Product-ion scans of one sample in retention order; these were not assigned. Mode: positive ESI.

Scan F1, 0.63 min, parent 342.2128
Peak m/z,Relative intensity
89.060,13
117.091,7
135.102,100
342.212,19

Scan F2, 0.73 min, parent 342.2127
Peak m/z,Relative intensity
89.060,13
117.091,6
135.102,100
342.213,21

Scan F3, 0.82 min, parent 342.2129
Peak m/z,Relative intensity
89.060,15
117.091,6
135.102,100
342.213,17

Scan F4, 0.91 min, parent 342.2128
Peak m/z,Relative intensity
89.060,13
117.091,4
135.102,100
342.213,18

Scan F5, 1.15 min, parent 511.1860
Peak m/z,Relative intensity
124.007,6
142.018,21
160.028,10
164.039,6
206.049,2
218.048,2
231.080,15
249.091,7
275.070,86
293.081,100
493.175,8
511.186,38

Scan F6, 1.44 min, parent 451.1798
Peak m/z,Relative intensity
86.906,1
140.068,12
141.071,2
200.070,2
300.967,1
319.136,16
386.770,1
390.091,1
418.178,1
431.831,1
451.179,100

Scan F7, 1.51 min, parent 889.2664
Peak m/z,Relative intensity
107.049,32
158.997,2
170.997,6
174.992,8
189.007,6
193.002,15
201.007,6
219.018,25
237.029,13
239.023,4
277.023,52
295.034,41
307.049,3
381.068,3
383.065,100
441.111,14
459.081,9
487.113,10

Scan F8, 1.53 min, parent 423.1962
Peak m/z,Relative intensity
107.049,100
108.053,76
109.055,14
110.057,6

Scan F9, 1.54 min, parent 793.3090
Peak m/z,Relative intensity
107.049,9
157.047,11
185.042,2
391.158,100
425.142,22

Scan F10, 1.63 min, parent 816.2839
Peak m/z,Relative intensity
76.022,18
107.049,38
130.050,2
144.011,5
162.022,32
179.049,100
182.064,7
233.059,16
285.090,20
308.091,29
339.100,4
414.134,27

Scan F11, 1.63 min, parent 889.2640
Peak m/z,Relative intensity
107.049,30
170.996,4
193.002,10
219.017,25
237.029,15
239.019,4
277.024,41
295.033,39
383.064,100
441.109,13
459.084,7
487.110,9
693.925,4

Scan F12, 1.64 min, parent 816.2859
Peak m/z,Relative intensity
76.022,18
107.049,34
130.050,3
134.948,2
144.011,3
162.022,31
170.822,2
179.049,100
182.064,3
233.059,18
253.918,2
285.091,17
308.091,30
362.227,2
414.132,28
501.611,2
631.973,2
658.643,2
705.466,3

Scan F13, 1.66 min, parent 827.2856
Peak m/z,Relative intensity
107.049,51
157.047,61
179.049,19
185.042,8
295.992,5
309.093,6
414.129,6
425.141,100
565.345,5
709.445,6

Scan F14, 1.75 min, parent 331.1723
Peak m/z,Relative intensity
126.055,1
169.076,55
172.062,7
203.053,15
331.172,100

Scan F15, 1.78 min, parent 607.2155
Peak m/z,Relative intensity
301.118,15
315.098,2
343.129,12
383.161,18
385.142,2
427.152,3
445.162,100
607.215,28

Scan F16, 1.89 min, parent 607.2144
Peak m/z,Relative intensity
101.863,1
113.020,1
122.009,5
154.960,1
175.228,1
253.098,1
285.330,2
287.110,11
313.161,2
387.478,1
396.286,1
463.172,14
502.281,2
505.182,10
545.213,14
547.187,2
607.215,100

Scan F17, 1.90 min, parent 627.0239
Peak m/z,Relative intensity
108.867,4
116.002,3
129.967,3
159.957,18
160.028,13
163.036,5
177.967,100
186.007,13
195.977,83
204.018,12
213.987,6
227.071,14
231.065,4
245.009,78
246.989,7
253.050,6
263.020,57
264.999,13
270.989,5
288.999,32
297.039,23
307.009,33
350.965,4
410.001,4
418.042,15
497.031,4

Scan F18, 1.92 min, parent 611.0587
Peak m/z,Relative intensity
110.021,4
152.032,44
163.036,13
196.022,100
273.034,10
317.024,82

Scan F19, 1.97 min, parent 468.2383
Peak m/z,Relative intensity
102.037,7
103.039,3
126.055,4
127.039,2
131.064,8
132.048,5
149.074,44
175.054,3
180.066,13
198.076,4
216.087,3
219.018,3
231.117,4
257.095,2
261.128,4
275.106,3
289.095,2
290.098,4
293.116,100
307.106,8
308.109,14
405.169,34
421.138,2
422.142,31

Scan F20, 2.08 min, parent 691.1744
Peak m/z,Relative intensity
98.975,23
107.049,55
112.991,12
116.986,11
131.002,14
158.997,31
173.012,100
177.007,22
191.023,38
201.007,71
215.023,15
219.018,37
233.033,52
247.050,12
257.033,84
261.028,25
265.038,13
275.044,61
317.055,77
331.070,10
335.065,13
349.081,12
377.076,69
391.091,9
395.086,26
419.086,9
483.116,14
525.130,20

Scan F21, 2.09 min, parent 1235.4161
Peak m/z,Relative intensity
107.049,43
245.063,92
361.111,100
629.205,78

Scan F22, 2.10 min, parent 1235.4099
Peak m/z,Relative intensity
107.049,33
245.063,77
361.111,100
523.166,2
629.206,91

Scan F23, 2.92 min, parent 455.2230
Peak m/z,Relative intensity
86.096,3
184.073,24
185.077,8
293.172,100
455.224,44

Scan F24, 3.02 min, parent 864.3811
Peak m/z,Relative intensity
351.142,19
683.341,9
685.356,100
743.345,3
804.361,8
864.382,28

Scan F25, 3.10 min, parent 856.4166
Peak m/z,Relative intensity
88.022,48
111.081,3
134.027,100
499.306,15
684.070,4

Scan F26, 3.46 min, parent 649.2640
Peak m/z,Relative intensity
100.901,6
409.153,6
517.226,25
605.277,100
649.271,77

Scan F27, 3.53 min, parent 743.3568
Peak m/z,Relative intensity
86.884,5
87.083,5
113.096,5
351.141,20
683.341,100
743.364,71

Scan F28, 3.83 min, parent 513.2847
Peak m/z,Relative intensity
95.049,51
97.065,14
147.080,23
161.097,7
185.133,7
200.092,6
231.138,7
257.118,7
275.127,11
479.363,7
495.276,8
508.533,7
513.281,100

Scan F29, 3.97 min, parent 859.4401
Peak m/z,Relative intensity
82.968,6
85.974,5
113.085,6
203.772,6
251.305,7
299.102,15
301.118,100
412.349,7
457.169,7
498.138,7
799.417,62
827.088,8
859.443,57

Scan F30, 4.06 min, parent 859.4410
Peak m/z,Relative intensity
162.000,3
171.056,7
270.146,3
283.108,3
299.104,15
301.119,100
469.733,3
564.863,3
799.417,44
859.444,45

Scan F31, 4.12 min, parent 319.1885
Peak m/z,Relative intensity
130.104,3
301.177,16
319.188,100

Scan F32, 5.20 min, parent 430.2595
Peak m/z,Relative intensity
133.065,100
251.128,20
311.294,19

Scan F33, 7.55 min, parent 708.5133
Peak m/z,Relative intensity
134.982,6
327.078,12
383.141,31
439.203,59
495.266,100
551.329,60
596.474,8
607.391,66
663.455,49

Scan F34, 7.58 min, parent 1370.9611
Peak m/z,Relative intensity
355.416,5
372.227,5
383.139,10
439.202,30
495.266,100
551.330,55
573.488,9
597.395,5
607.393,66
663.456,80

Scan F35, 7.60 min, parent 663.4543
Peak m/z,Relative intensity
327.078,27
383.141,43
439.203,61
495.266,100
551.329,39
607.391,22
663.454,4

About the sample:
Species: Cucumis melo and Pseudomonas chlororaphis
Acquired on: Q Exactive
Preparation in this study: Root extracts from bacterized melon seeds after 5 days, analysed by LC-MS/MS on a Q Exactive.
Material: seed root
Setting: root position: extremo
Time: 5 days
Strain: 3610
Study: Bacterized roots 3
